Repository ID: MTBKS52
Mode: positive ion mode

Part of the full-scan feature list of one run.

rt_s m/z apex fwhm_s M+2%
942 608.609 5.4e1 11 -
942 616.554 4.3e1 5 -
942 223.986 3.2e1 12 -
942 573.508 1.8e1 12 -
942 611.522 1.1e1 3 -
943 165.994 2.5e1 5 -
943 595.580 2.5e1 6 -
943 706.704 2.2e1 5 -
943 663.439 1.4e1 4 -
943 548.508 4.6e1 13 -
943 429.406 3.0e1 4 -
943 102.128 1.6e1 8 -
943 689.654 1.5e1 3 -
943 156.991 1.0e1 5 -
944 606.586 5.6e1 16 -
944 604.579 5.2e1 5 -
944 145.953 2.8e1 9 -
944 702.662 2.7e1 5 -
944 527.544 1.5e1 3 -
944 544.472 1.4e1 5 -
944 610.614 4.5e1 19 -
945 550.523 5.6e1 7 -
945 596.597 4.5e1 5 -
945 496.475 3.6e1 5 -
945 633.599 2.9e1 9 -
945 715.187 2.4e1 6 -
945 673.623 1.9e1 3 -
945 500.509 1.4e1 5 -
945 341.271 1.2e1 5 -
945 604.571 5.4e1 13 -
945 103.957 2.3e1 27 -
945 511.514 1.9e1 2 -
945 136.024 1.5e1 11 -
945 140.957 1.1e1 5 -
946 646.621 3.8e1 22 -
946 466.414 1.4e1 5 -
946 540.543 5.1e1 12 -
946 113.016 4.8e1 7 -
946 602.550 4.7e1 5 -
946 510.488 4.0e1 5 -
